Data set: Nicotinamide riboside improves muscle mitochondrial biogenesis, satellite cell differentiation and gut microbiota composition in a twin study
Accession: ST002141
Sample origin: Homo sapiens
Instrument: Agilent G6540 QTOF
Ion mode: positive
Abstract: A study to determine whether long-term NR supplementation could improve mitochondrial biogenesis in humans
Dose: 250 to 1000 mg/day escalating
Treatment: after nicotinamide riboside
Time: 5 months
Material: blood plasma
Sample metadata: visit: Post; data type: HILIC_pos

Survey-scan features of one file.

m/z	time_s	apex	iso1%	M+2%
396.358	223	4.9e2	-	-
300.204	223	3.8e2	-	-
349.297	223	3.7e2	-	-
425.367	224	7.9e2	-	-
203.062	224	6.2e2	-	-
248.782	224	5.2e2	-	-
156.113	224	3.7e2	-	-
364.341	224	1.5e3	-	-
210.160	224	5.3e2	-	-
629.501	224	3.8e2	-	-
380.337	225	1.8e3	-	-
541.454	225	5.2e2	-	-
312.160	225	4.3e2	-	-
391.283	225	7.5e2	-	-
122.054	225	7.1e2	-	-
601.469	225	4.0e2	-	-
512.415	226	2.1e3	-	-
571.460	226	8.7e2	-	-
272.233	226	5.8e2	-	-
89.060	226	5.4e2	-	-
251.157	226	4.8e2	-	-
337.316	226	4.3e2	-	-
282.279	227	7.3e2	-	-
308.295	227	1.5e3	-	-
96.922	227	8.2e2	-	-
707.490	227	7.4e2	65	-
203.065	227	7.1e2	-	-
237.233	227	6.5e2	-	-
170.854	227	5.9e2	-	-
174.123	227	4.7e2	-	-
688.523	227	4.0e2	-	-
189.052	227	3.7e2	-	-
114.055	228	8.9e2	-	-
469.392	228	7.2e2	-	-
98.919	228	5.7e2	-	-
276.197	228	5.6e2	-	-
157.170	228	4.8e2	-	-
701.413	228	3.9e2	-	-
248.781	228	3.7e2	-	-
133.077	228	3.7e2	-	-
257.221	229	7.3e2	-	-
145.075	229	5.7e2	-	-
181.133	229	4.8e2	-	-
466.293	229	3.9e2	-	-
243.287	230	9.9e2	-	-
199.130	230	7.8e2	-	-
181.170	230	4.5e2	-	-
385.353	230	4.4e2	-	-
556.441	230	1.6e3	-	-
453.397	230	8.0e2	-	-
166.084	230	7.9e2	-	-
114.065	230	7.6e2	-	-
252.207	230	4.0e2	-	-
395.356	231	1.1e3	-	-
316.321	231	7.0e2	-	-
281.090	231	4.7e2	-	-
287.196	232	1.3e3	-	-
188.140	232	1.1e3	-	-
377.326	232	1.1e3	-	-
351.329	232	7.6e2	-	-
615.486	232	6.9e2	-	-
702.535	232	6.4e2	-	-
325.201	232	4.3e2	-	-
464.192	232	1.9e3	34	-
319.285	232	4.2e2	-	-
528.406	233	4.1e2	-	-
356.078	233	3.9e2	-	-
312.326	233	9.2e2	-	-
195.185	233	6.9e2	-	-
89.060	234	7.2e2	-	-
153.138	234	6.6e2	-	-
364.306	234	4.1e2	-	-
174.124	234	3.9e2	-	-
226.159	235	1.2e3	-	-
155.117	235	6.2e2	-	-
243.205	235	5.5e2	-	-
111.055	235	4.8e2	-	-
454.375	235	4.2e2	-	-
214.181	235	3.9e2	-	-
228.196	235	2.1e3	-	-
200.129	235	6.9e2	-	-
337.311	235	3.8e2	-	-
212.144	236	1.1e3	-	-
266.223	236	1.1e3	-	-
322.285	236	8.7e2	-	-
378.328	236	7.4e2	-	-
513.419	236	6.8e2	-	-
391.342	236	6.0e2	-	-
300.200	236	5.7e2	-	-
659.511	236	5.4e2	-	-
347.314	236	4.9e2	-	-
290.283	236	4.5e2	-	-
422.303	236	4.1e2	-	-
557.445	236	6.4e2	-	-
565.566	236	6.3e2	-	-
156.114	236	4.0e2	-	-
372.348	236	3.9e2	-	-
675.677	236	3.8e2	-	-
527.434	237	1.4e3	-	-
384.347	237	1.1e3	-	-
428.338	237	7.6e2	-	-
229.196	237	4.5e2	-	-
252.206	238	4.5e2	-	-
208.169	238	4.1e2	-	-
109.076	238	6.1e2	-	-
139.050	238	5.5e2	-	-
141.066	238	5.0e2	-	-
147.056	238	4.7e2	-	-
59.060	238	4.3e2	-	-
369.348	238	4.1e2	-	-
541.451	239	6.7e2	-	-
365.344	239	6.3e2	-	-
392.291	239	5.7e2	-	-
159.112	239	3.7e2	-	-
288.290	239	1.7e3	-	-
227.171	239	1.2e3	-	-
239.149	239	1.0e3	-	-
453.395	239	9.0e2	-	-
538.538	239	5.3e2	-	-
234.222	239	5.3e2	-	-
89.060	239	4.6e2	-	-
189.056	239	4.1e2	-	-
372.275	239	3.9e2	-	-
402.096	239	3.8e2	-	-
663.453	240	2.0e3	54	19
122.062	240	1.2e3	-	-
280.238	240	5.9e2	-	-
354.334	240	4.3e2	-	-
484.408	240	3.9e2	-	-
199.129	241	7.9e2	-	-
181.134	241	5.8e2	-	-
195.186	241	5.0e2	-	-
139.123	241	1.5e3	-	-
227.175	241	1.1e3	-	-
242.223	241	1.1e3	-	-
266.223	241	8.7e2	-	-
644.494	241	7.6e2	-	-
179.088	241	6.6e2	-	-
223.218	241	5.8e2	-	-
672.524	241	4.7e2	-	-
601.470	242	5.3e2	-	-
280.242	242	4.7e2	-	-
213.145	242	3.9e2	-	-
658.510	243	9.9e2	-	-
143.118	243	8.6e2	-	-
454.370	243	4.1e2	-	-
453.399	243	7.1e2	-	-
199.180	243	4.1e2	-	-
257.146	244	8.9e2	-	-
409.371	244	7.9e2	-	-
158.040	244	7.1e2	-	-
80.948	244	5.8e2	-	-
145.985	244	4.9e2	-	-
140.068	245	2.1e3	-	-
169.133	245	4.5e2	-	-
121.093	246	5.8e2	-	-
223.155	246	5.1e2	-	-
145.076	246	3.9e2	-	-
157.169	246	5.6e2	-	-
301.248	247	4.5e2	-	-
319.283	247	4.0e2	-	-
483.408	247	1.4e3	-	-
212.148	247	8.3e2	-	-
333.300	247	6.7e2	-	-
585.476	247	5.2e2	-	-
440.381	247	4.4e2	-	-
243.134	247	4.1e2	-	-
746.560	248	4.1e2	-	-
223.216	248	3.9e2	-	-
157.133	249	8.4e2	-	-
322.284	249	6.9e2	-	-
344.225	249	3.7e2	-	-
124.087	249	2.1e3	-	-
276.196	249	7.0e2	-	-
382.379	249	5.3e2	-	-
343.295	249	4.0e2	-	-
566.570	249	3.9e2	-	-
410.346	249	3.7e2	-	-
339.345	250	1.0e3	-	-
146.093	250	9.1e2	-	-
679.511	250	8.5e2	64	-
300.201	250	4.5e2	-	-
198.160	250	4.2e2	-	-
227.175	250	1.2e3	-	-
628.498	250	8.5e2	-	-
243.290	250	7.4e2	-	-
188.131	250	6.8e2	-	-
175.071	250	6.3e2	-	-
428.385	250	5.2e2	-	-
196.126	250	4.4e2	-	-
197.130	250	4.3e2	-	-
724.507	251	6.2e2	-	-
62.059	251	5.6e2	-	-
171.148	251	5.5e2	-	-
290.288	251	4.8e2	-	-
392.288	251	4.3e2	-	-
175.145	252	5.6e2	-	-
195.149	252	5.3e2	-	-
422.346	252	4.4e2	-	-
382.381	252	5.8e2	-	-
211.146	252	4.5e2	-	-
244.263	252	3.9e2	-	-
792.532	252	3.7e2	-	-
155.118	253	5.5e2	-	-
199.179	253	4.5e2	-	-
129.102	254	1.0e3	-	-
174.124	254	8.0e2	-	-
243.207	254	5.7e2	-	-
141.102	254	5.5e2	-	-
184.145	254	5.5e2	-	-
170.129	254	5.2e2	-	-
169.134	254	4.7e2	-	-
409.268	254	4.4e2	-	-
347.316	254	4.3e2	-	-
258.108	254	1.9e3	-	-
337.142	254	1.6e3	-	-
103.053	254	1.2e3	-	-
126.066	254	7.7e2	-	-
828.530	254	7.6e2	-	-
256.175	254	6.2e2	-	-
496.340	254	6.0e2	-	-
529.220	254	4.6e2	-	-
226.023	254	4.5e2	-	-
210.050	255	9.7e2	-	-
312.157	255	8.7e2	-	-
237.232	255	5.7e2	-	-
266.105	255	5.4e2	-	-
229.196	255	5.0e2	-	-
520.339	255	4.4e2	-	-
312.233	255	6.5e2	-	-
251.185	255	5.1e2	-	-
114.093	255	3.9e2	-	-
336.318	256	8.0e2	-	-
142.097	256	5.2e2	-	-
294.205	256	3.7e2	-	-
644.494	257	6.9e2	38	-
266.224	257	6.7e2	-	-
213.196	257	5.3e2	-	-
181.170	257	5.1e2	-	-
214.184	257	3.9e2	-	-
384.348	257	1.1e3	-	-
312.325	257	1.1e3	-	-
537.535	257	1.0e3	-	-
243.135	257	8.4e2	-	-
295.211	257	4.6e2	-	-
153.139	257	4.3e2	-	-
123.091	257	4.3e2	-	-
495.239	258	6.3e2	-	-
337.144	258	2.0e3	-	-
469.436	258	5.7e2	-	-
295.215	258	5.0e2	-	-
794.551	259	1.1e3	71	-
364.144	259	5.3e2	-	-
385.349	259	4.4e2	-	-
172.099	260	8.7e2	-	-
428.337	260	7.8e2	-	-
394.164	260	5.7e2	-	-
424.198	260	4.3e2	-	-
212.174	260	3.9e2	-	-
435.174	260	5.0e2	-	-
644.500	260	4.3e2	-	-
117.058	261	1.7e3	-	-
115.055	261	1.5e3	-	-
249.135	261	1.2e3	-	-
218.093	261	1.2e3	-	-
212.144	261	1.1e3	-	-
59.060	261	9.9e2	-	-
196.024	261	7.7e2	-	-
181.134	261	4.7e2	-	-
378.322	261	3.8e2	-	-
142.065	261	1.8e3	-	-
170.060	261	1.7e3	-	-
688.167	261	1.2e3	-	-
265.034	261	1.1e3	-	-
432.121	261	1.1e3	-	-
666.187	261	9.6e2	47	-
375.098	261	9.6e2	-	-
520.055	261	7.2e2	-	-
867.543	261	6.5e2	46	-
541.233	261	6.1e2	-	-
350.110	261	5.9e2	-	-
199.132	261	5.1e2	-	-
870.273	261	4.3e2	-	-
338.145	261	4.1e2	-	-
192.066	262	2.0e3	-	-
115.086	262	1.6e3	-	-
157.075	262	1.0e3	-	-
475.133	262	9.8e2	-	-
473.132	262	6.0e2	-	-
568.231	262	5.3e2	-	-
253.056	262	5.2e2	-	-
402.099	262	4.9e2	-	-
116.069	262	4.6e2	-	-
346.070	262	4.3e2	-	-
457.161	262	4.2e2	-	-
359.125	263	1.1e3	-	-
446.136	263	7.9e2	-	-
136.075	263	7.7e2	-	-
430.160	263	5.4e2	-	-
72.080	263	5.4e2	-	-
199.181	263	4.7e2	-	-
702.542	263	4.6e2	-	-
155.081	263	4.1e2	-	-
114.065	265	7.7e2	-	-
276.194	265	6.7e2	-	-
196.126	265	5.9e2	-	-
145.076	265	5.0e2	-	-
168.123	265	1.1e3	-	-
538.533	265	5.3e2	-	-
96.922	265	4.4e2	-	-
127.087	265	4.0e2	-	-
185.165	265	3.9e2	-	-
290.285	265	3.8e2	-	-
435.320	265	3.7e2	-	-
103.955	266	1.9e3	-	-
223.155	266	6.3e2	-	-
381.339	266	5.6e2	-	-
281.197	266	4.9e2	-	-
105.953	266	1.3e3	-	-
282.279	266	5.5e2	-	-
170.127	266	4.8e2	-	-
446.132	266	4.3e2	-	-
139.050	267	5.4e2	-	-
497.423	267	5.2e2	-	-
295.210	267	3.8e2	-	-
157.170	268	5.5e2	-	-
234.222	268	4.9e2	-	-
173.078	268	4.0e2	-	-
454.374	268	3.8e2	-	-
319.284	268	5.1e2	-	-
288.227	268	4.0e2	-	-
702.533	268	3.9e2	-	-
156.113	269	7.8e2	-	-
251.185	269	6.4e2	-	-
272.236	269	5.4e2	-	-
628.501	269	6.5e2	-	-
428.385	269	6.3e2	-	-
199.132	269	5.6e2	-	-
223.152	269	4.4e2	-	-
372.273	269	3.8e2	-	-
114.056	270	1.3e3	-	-
382.377	270	8.0e2	-	-
212.147	270	7.7e2	-	-
122.054	270	7.6e2	-	-
440.378	270	4.9e2	-	-
102.091	270	4.6e2	-	-
222.112	271	8.3e2	-	-
300.202	271	3.9e2	-	-
513.418	271	5.1e2	-	-
279.156	271	4.6e2	-	-
344.225	271	3.9e2	-	-
158.067	272	1.3e3	-	-
585.473	272	3.8e2	-	-
794.549	272	1.0e3	49	-
394.166	272	8.2e2	-	-
142.097	272	6.7e2	-	-
424.198	272	5.1e2	-	-
309.227	272	5.1e2	-	-
312.158	272	5.0e2	-	-
203.122	272	4.7e2	-	-
538.539	272	4.4e2	-	-
495.235	272	3.8e2	-	-
408.179	273	8.7e2	-	-
469.436	273	8.2e2	-	-
430.159	273	6.1e2	-	-
336.319	273	4.9e2	-	-
69.070	273	4.8e2	-	-
416.146	273	4.1e2	-	-
391.284	274	1.5e3	-	-
256.174	274	4.6e2	-	-
727.334	274	7.7e2	-	-
180.049	274	7.3e2	-	-
364.306	274	6.6e2	-	-
136.112	274	5.5e2	-	-
89.060	276	3.8e2	-	-
391.340	276	6.1e2	-	-
708.499	276	4.5e2	-	-
354.337	276	3.7e2	-	-
571.461	277	7.0e2	-	-
130.050	277	6.8e2	-	-
312.324	277	5.8e2	-	-
435.321	277	5.6e2	-	-
208.135	277	4.0e2	-	-
428.384	278	6.6e2	-	-
333.302	278	6.5e2	-	-
272.233	278	5.6e2	-	-
256.177	278	5.5e2	-	-
153.101	278	5.2e2	-	-
381.344	278	4.8e2	-	-
209.136	278	3.7e2	-	-
702.540	279	5.5e2	-	-
409.372	279	4.6e2	-	-
707.491	279	9.4e2	-	-
114.066	279	6.0e2	-	-
224.129	280	1.4e3	23	-
382.380	280	8.4e2	-	-
237.170	280	7.5e2	-	-
80.948	280	1.1e3	-	-
210.160	280	7.2e2	-	-
241.155	280	6.6e2	-	-
